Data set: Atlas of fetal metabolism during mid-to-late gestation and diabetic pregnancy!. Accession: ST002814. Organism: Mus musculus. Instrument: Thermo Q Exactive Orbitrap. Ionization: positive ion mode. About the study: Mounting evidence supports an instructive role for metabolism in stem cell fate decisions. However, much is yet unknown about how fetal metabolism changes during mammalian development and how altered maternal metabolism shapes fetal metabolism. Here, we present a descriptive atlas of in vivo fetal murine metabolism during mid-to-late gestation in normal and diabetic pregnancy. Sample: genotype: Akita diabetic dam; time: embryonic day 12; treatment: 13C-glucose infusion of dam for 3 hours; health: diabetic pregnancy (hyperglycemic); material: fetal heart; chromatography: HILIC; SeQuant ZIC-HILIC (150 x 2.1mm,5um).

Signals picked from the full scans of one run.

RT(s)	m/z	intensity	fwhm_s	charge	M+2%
1102	168.970	3.7e4	17	-	-
1102	486.837	3.5e4	38	-	-
1102	128.973	3.1e4	24	-	-
1102	128.947	2.9e4	27	-	-
1102	831.810	2.9e4	31	-	-
1102	780.801	2.9e4	27	-	-
1102	128.963	2.9e4	21	-	-
1102	579.864	2.9e4	35	-	-
1102	169.004	2.7e4	24	-	-
1102	168.953	2.5e4	21	-	-
1102	234.913	2.4e4	21	-	-
1102	948.764	2.4e4	27	-	-
1102	990.757	2.3e4	31	-	-
1102	707.810	1.9e4	27	-	-
1102	844.774	1.6e4	31	-	-
1102	791.792	1.6e4	24	-	-
1102	128.961	1.4e4	17	-	-
1102	581.837	1.4e4	27	-	-
1102	720.774	1.4e4	34	-	-
1102	812.302	1.4e4	27	2	-
1102	728.320	1.3e4	27	2	-
1102	854.294	1.2e4	24	2	-
1102	234.957	1.2e4	14	-	-
1102	622.357	1.2e4	27	-	-
1102	969.275	1.2e4	21	2	-
1102	686.330	1.2e4	24	2	-
1102	168.961	1.1e4	14	-	-
1102	804.756	1.1e4	34	-	-
1102	497.855	9.9e3	27	-	-
1102	168.931	9.5e3	14	-	-
1102	790.320	9.3e3	24	-	-
1102	79.647	8.6e3	20	-	-
1102	70.316	8.2e3	27	-	-
1102	257.099	7.1e3	21	-	-
1105	632.846	1.8e5	38	1	-
1105	548.864	1.8e5	38	1	6
1105	486.864	1.6e5	38	1	-
1105	464.882	1.6e5	31	1	-
1105	380.874	1.4e5	38	-	-
1105	424.863	1.2e5	38	1	-
1105	446.845	1.0e5	41	-	-
1105	654.828	9.8e4	38	1	-
1105	442.900	9.5e4	24	-	-
1105	694.846	9.3e4	38	1	-
1105	208.938	9.0e4	27	-	-
1105	758.819	7.9e4	31	-	-
1105	105.043	6.1e4	27	-	-
1105	508.845	5.8e4	38	-	-
1105	147.998	5.6e4	27	-	-
1105	811.801	5.2e4	31	1	-
1105	853.792	5.0e4	31	1	-
1105	552.809	4.1e4	38	-	-
1105	614.810	3.7e4	38	-	-
1105	261.120	3.6e4	284	-	-
1105	696.819	3.2e4	31	-	-
1105	979.766	3.2e4	31	-	-
1105	862.811	2.7e4	35	-	-
1105	760.791	2.6e4	31	-	-
1105	636.792	2.5e4	34	-	-
1105	104.009	2.2e4	27	-	-
1105	782.774	2.1e4	38	-	-
1105	843.303	1.9e4	27	-	-
1105	717.330	1.9e4	31	2	-
1105	665.818	1.7e4	31	-	-
1105	957.784	1.6e4	28	-	-
1105	314.902	1.6e4	35	-	-
1105	623.827	1.6e4	24	-	-
1105	186.956	1.5e4	24	-	-
1105	211.951	1.5e4	17	-	-
1105	959.756	1.3e4	24	-	-
1105	644.338	1.2e4	24	-	-
1105	633.348	1.2e4	31	-	-
1105	209.972	1.2e4	14	-	-
1105	748.329	1.1e4	27	-	-
1105	145.980	1.0e4	17	-	-
1105	591.356	9.7e3	27	-	-
1105	252.025	9.7e3	72	-	-
1105	950.738	7.8e3	27	-	-
1108	128.937	8.3e4	14	-	-
1108	128.915	5.3e4	21	-	-
1108	168.921	3.2e4	21	-	-
1108	559.855	2.9e4	35	-	-
1108	128.960	2.8e4	24	-	-
1108	928.756	2.5e4	31	-	-
1108	917.765	1.3e4	27	-	-
1108	592.800	1.1e4	31	-	-
1108	234.880	1.1e4	17	-	-
1108	143.985	1.0e4	35	-	-
1108	718.800	9.9e3	24	-	-
1108	82.027	8.6e3	17	-	-
1112	128.913	3.0e4	31	-	-
1112	99.056	6.5e3	24	-	-
1116	808.797	1.7e4	14	-	-
1119	648.820	4.3e4	14	-	-
1119	564.838	3.5e4	14	-	-
1119	732.802	3.4e4	14	-	-
1119	418.855	3.4e4	17	-	-
1119	502.837	2.9e4	17	-	-
1119	396.847	2.8e4	17	-	-
1119	670.802	2.6e4	14	-	-
1119	480.856	2.5e4	17	-	-
1119	440.837	2.3e4	14	-	-
1119	586.820	2.2e4	14	-	-
1119	626.838	2.1e4	14	-	-
1119	462.819	2.0e4	14	-	-
1119	710.819	1.8e4	14	-	-
1119	252.889	1.5e4	17	-	-
1123	312.891	1.2e5	21	-	-
1123	290.883	9.9e4	17	-	-
1123	334.873	8.9e4	17	-	-
1123	542.856	6.1e4	17	-	-
1123	396.873	6.1e4	17	-	-
1123	228.909	5.4e4	24	-	-
1123	290.909	5.1e4	24	-	-
1123	356.855	5.0e4	17	-	-
1123	186.918	3.9e4	28	-	-
1123	374.891	2.9e4	21	-	-
1123	268.901	2.8e4	21	-	-
1123	224.912	2.2e4	38	-	-
1123	518.812	1.8e4	14	-	-
1123	458.873	1.7e4	14	-	-
1123	152.972	1.5e4	24	-	-
1123	84.912	1.5e4	25	-	-
1123	726.793	1.4e4	14	-	-
1123	144.907	1.3e4	34	-	-
1126	350.847	6.3e4	21	-	-
1126	306.857	6.3e4	24	-	-
1126	558.830	4.7e4	14	-	-
1126	412.847	4.3e4	17	-	-
1126	112.980	3.4e4	31	-	-
1126	580.811	3.2e4	14	-	-
1126	372.829	3.2e4	17	-	-
1126	680.767	2.8e4	10	-	-
1126	412.821	1.8e4	14	-	-
1126	496.830	1.8e4	14	-	-
1126	474.848	1.7e4	14	-	-
1126	118.100	5.7e3	31	-	-
1129	266.865	1.7e5	27	-	-
1129	328.865	9.0e4	24	-	-
1129	574.804	4.4e4	20	-	-
1129	596.785	3.1e4	17	-	-
1129	696.741	2.6e4	17	-	-
1129	268.863	2.4e4	24	-	-
1129	796.696	1.7e4	20	-	-
1129	512.803	1.6e4	24	-	-
1129	450.803	1.4e4	20	-	-
1129	658.785	1.4e4	14	-	-
1129	428.796	1.2e4	14	-	-
1129	472.785	1.2e4	14	-	-
1129	330.863	1.1e4	24	-	-
1129	308.855	9.7e3	17	-	-
1129	510.741	9.6e3	14	-	-
1129	576.802	9.2e3	17	-	-
1133	202.892	7.9e4	27	-	-
1133	366.821	5.4e4	27	-	-
1133	322.831	5.1e4	31	-	-
1133	428.821	4.3e4	27	-	-
1133	612.759	3.5e4	20	-	-
1133	712.715	2.7e4	24	-	-
1133	390.865	2.1e4	20	-	-
1133	388.802	2.1e4	27	-	-
1133	490.821	1.8e4	28	-	-
1133	284.875	1.5e4	34	-	-
1133	674.759	1.3e4	24	-	-
1133	734.697	1.3e4	24	-	-
1133	308.881	1.2e4	24	-	-
1133	228.006	1.2e4	41	-	-
1133	430.819	1.1e4	24	-	-
1133	246.881	9.4e3	17	-	-
1133	444.770	8.6e3	14	-	-
1133	488.759	8.4e3	17	-	-
1133	200.183	6.0e3	263	-	-
1136	282.839	2.2e5	28	-	-
1136	122.945	1.8e5	31	-	-
1136	344.839	1.1e5	28	-	-
1136	306.883	6.7e4	24	-	-
1136	244.883	6.5e4	27	-	-
1136	277.094	6.2e4	79	-	-
1136	444.795	5.8e4	45	-	-
1136	80.954	5.7e4	31	-	-
1136	590.777	5.0e4	38	-	-
1136	284.837	4.3e4	28	-	-
1136	338.805	3.7e4	58	-	-
1136	628.733	3.5e4	38	-	-
1136	160.923	3.1e4	24	-	-
1136	406.839	2.8e4	28	-	-
1136	160.879	2.4e4	21	-	-
1136	346.837	2.4e4	28	-	-
1136	528.777	2.3e4	24	-	-
1136	160.908	2.0e4	24	-	-
1136	164.897	2.0e4	24	-	-
1136	812.671	1.9e4	24	-	-
1136	828.646	1.9e4	34	-	-
1136	690.733	1.6e4	31	-	-
1136	384.793	1.6e4	41	-	-
1136	466.777	1.6e4	38	-	-
1136	340.803	1.3e4	47	-	-
1136	160.907	1.3e4	28	-	-
1136	650.715	1.2e4	24	-	-
1136	368.819	1.2e4	28	-	-
1136	790.688	1.1e4	41	-	-
1136	160.892	1.1e4	17	-	-
1136	614.757	1.1e4	17	-	-
1136	160.873	1.0e4	14	-	-
1136	582.706	1.0e4	54	-	-
1136	324.829	1.0e4	41	-	-
1136	814.669	1.0e4	14	-	-
1136	250.094	9.9e3	68	-	-
1136	774.715	8.8e3	21	-	-
1136	578.754	8.7e3	17	-	-
1136	250.062	8.2e3	58	-	-
1136	778.664	8.2e3	17	-	-
1139	260.857	2.0e5	24	-	-
1139	298.813	1.7e5	58	-	-
1139	322.857	1.1e5	24	-	-
1139	360.813	1.0e5	58	-	-
1139	218.865	8.4e4	24	-	-
1139	338.831	8.3e4	54	-	-
1139	243.980	7.4e4	58	-	-
1139	238.875	5.8e4	24	-	-
1139	606.751	5.4e4	54	-	-
1139	300.811	5.0e4	58	-	-
1139	460.769	4.9e4	58	-	-
1139	382.795	4.9e4	41	-	-
1139	232.040	4.3e4	68	-	-
1139	79.990	4.1e4	28	-	-
1139	262.855	4.0e4	24	-	-
1139	180.871	3.2e4	24	-	-
1139	506.795	3.0e4	34	-	-
1139	728.689	2.8e4	38	1	46
1139	340.829	2.7e4	68	-	-
1139	324.855	2.4e4	24	-	-
1139	234.839	2.2e4	54	-	-
1139	240.886	2.0e4	38	-	-
1139	706.706	1.9e4	54	-	-
1139	608.750	1.8e4	58	-	-
1139	404.777	1.8e4	54	-	-
1139	124.944	1.8e4	24	-	-
1139	222.901	1.7e4	21	-	-
1139	630.732	1.7e4	34	-	-
1139	592.775	1.4e4	35	-	-
1139	482.752	1.4e4	58	-	-
1139	550.759	1.2e4	28	-	-
1139	912.628	1.2e4	20	-	-
1139	566.733	1.2e4	44	-	-
1139	143.927	1.1e4	14	-	-
1139	666.688	1.1e4	44	-	-
1139	424.811	1.1e4	54	-	-
1139	928.601	1.1e4	41	-	-
1139	709.711	1.1e4	24	-	-
1139	98.926	9.8e3	20	-	-
1139	504.733	9.5e3	34	-	-
1139	678.708	9.5e3	31	-	-
1139	686.697	9.4e3	27	-	-
1139	508.793	8.7e3	27	-	-
1139	720.700	8.6e3	13	-	-
1139	708.705	7.7e3	47	-	-
1139	182.949	6.9e3	27	-	-
1139	717.696	6.9e3	21	-	-
1139	78.948	6.8e3	17	-	-
1139	679.709	6.8e3	17	-	-
1143	276.831	1.4e5	54	-	-
1143	288.006	8.6e4	65	1	16
1143	232.841	7.5e4	54	-	-
1143	140.917	5.4e4	27	-	-
1143	198.922	5.2e4	58	-	-
1143	278.829	4.1e4	54	-	-
1143	422.813	3.7e4	58	-	-
1143	644.707	3.4e4	58	1	48
1143	362.811	3.0e4	58	-	-
1143	398.769	3.0e4	54	-	-
1143	544.751	2.4e4	58	-	-
1143	421.172	2.1e4	68	-	-
1143	354.779	2.1e4	54	-	-
1143	89.069	1.9e4	35	-	-
1143	446.793	1.7e4	41	-	-
1143	176.900	1.7e4	17	-	-
1143	94.940	1.6e4	21	-	-
1143	176.867	1.5e4	17	-	-
1143	176.849	1.5e4	24	-	-
1143	240.873	1.5e4	20	-	-
1143	94.919	1.4e4	24	-	-
1143	176.883	1.4e4	21	-	-
1143	806.663	1.3e4	51	-	-
1143	766.644	1.3e4	38	-	-
1143	750.671	1.2e4	31	-	-
1143	524.767	1.2e4	54	-	-
1143	844.618	1.2e4	44	-	-
1143	94.927	1.2e4	17	-	-
1143	212.053	1.1e4	45	-	-
1143	176.869	1.1e4	14	-	-
1143	400.767	1.1e4	51	-	-
1143	636.719	1.1e4	17	-	-
1143	830.643	1.0e4	41	-	-
1143	245.979	1.0e4	47	-	-
1143	626.726	9.6e3	51	-	-
1143	695.684	8.5e3	24	-	-
1143	160.846	8.3e3	24	-	-
1143	682.662	8.3e3	51	-	-
1143	725.684	8.1e3	31	-	-
1143	356.777	7.8e3	47	-	-
1143	498.725	7.6e3	44	-	-
1143	595.728	7.5e3	24	-	-
1143	737.675	7.2e3	21	-	-
1143	279.101	7.0e3	233	-	-
1146	744.663	2.5e4	51	1	53
1146	160.955	1.6e4	24	-	-
1146	94.955	1.5e4	17	-	-
1146	866.600	1.1e4	31	-	-
1146	250.037	9.9e3	61	-	-
1146	782.617	9.4e3	47	-	-
1146	675.706	9.1e3	34	-	-
1146	594.728	8.8e3	34	-	-
1146	250.007	8.8e3	58	-	-
1146	676.706	8.3e3	21	-	-
1146	668.719	8.0e3	20	-	-
1146	726.683	6.9e3	34	-	-
1146	617.742	6.7e3	24	-	-
1146	808.662	6.0e3	37	-	-
1153	661.681	7.4e3	37	-	-
1153	684.692	6.9e3	14	-	-
1157	212.059	3.6e4	28	-	-
1157	546.749	9.9e3	47	-	-
1157	278.098	7.9e3	65	-	-
1157	944.576	7.7e3	41	-	-
1157	602.714	6.5e3	37	-	-
1157	634.715	6.2e3	34	-	-
1160	624.723	2.2e4	54	1	-
1160	652.692	8.5e3	41	1	-
1160	164.092	8.1e3	212	-	-
1160	702.670	5.9e3	17	-	-
1164	212.015	2.3e4	34	-	-
1164	462.767	1.8e4	58	-	-
1167	212.176	4.1e4	55	-	-
1167	760.637	1.5e4	48	-	-
1167	279.092	9.9e3	89	-	-
1167	610.702	6.1e3	30	-	-
1167	591.724	5.1e3	20	-	-
1167	204.159	5.0e3	20	-	-
1170	622.725	4.4e4	58	-	-
1170	522.769	2.9e4	62	-	-
1170	662.679	1.5e4	51	-	-
1170	762.636	9.5e3	41	-	-
1170	740.654	6.6e3	13	-	-
1170	156.980	6.5e3	30	-	-
1170	698.635	6.1e3	23	-	-
1170	568.710	5.9e3	24	-	-
1174	376.787	7.3e4	51	-	-
1174	438.787	3.6e4	54	-	-
1174	476.743	3.3e4	48	-	-
1174	638.699	3.0e4	34	-	-
1174	660.681	2.7e4	51	-	-
1174	538.743	2.5e4	51	-	-
1174	378.785	2.5e4	51	-	-
1174	316.784	2.1e4	54	-	-
1174	640.698	1.6e4	34	1	50
1174	440.785	1.4e4	51	-	-
1174	676.654	1.3e4	27	-	-
1174	420.751	1.2e4	58	-	-
1174	722.680	1.2e4	51	-	-
1174	540.741	1.2e4	41	-	-
1174	822.637	1.0e4	48	-	-
1174	351.130	1.0e4	79	-	-
1174	738.653	9.8e3	37	-	-
1174	598.681	9.7e3	41	-	-
1174	860.593	9.6e3	34	-	-
1174	370.753	9.3e3	44	-	-
1174	416.741	8.6e3	20	-	-
1174	678.652	8.4e3	17	-	-
1174	798.591	8.1e3	30	-	-
1174	724.679	7.3e3	41	-	-
1174	218.102	6.0e3	82	-	-
1174	862.591	5.9e3	27	-	-
1177	314.787	6.1e4	51	-	-
1177	560.725	2.1e4	58	1	44
1177	478.741	1.6e4	37	-	-
1177	414.744	1.5e4	44	-	-
1177	418.755	1.2e4	30	-	-
1177	576.699	1.1e4	30	-	-
1177	228.885	7.0e3	17	-	-
1177	198.007	6.6e3	51	-	-
1177	824.637	6.5e3	24	-	-
1177	776.609	6.5e3	13	-	-
1177	250.807	5.5e3	13	-	-
1177	292.829	5.4e3	13	-	-
1180	212.128	5.3e4	75	-	-
1180	254.864	2.5e4	37	-	-
1180	336.810	2.1e4	30	-	-
1180	332.788	1.5e4	34	-	-
1180	234.865	1.5e4	27	-	-
1180	290.831	1.3e4	34	-	-
1180	372.778	1.2e4	30	-	-
1180	387.962	1.1e4	37	-	-
1180	454.724	9.2e3	30	-	-
1180	376.802	8.3e3	30	-	-
1180	260.898	7.6e3	30	-	-
1180	536.668	5.8e3	20	-	-
1180	334.787	5.2e3	20	-	-
1180	175.119	4.9e3	59	-	-
1184	320.836	1.7e4	41	-	-
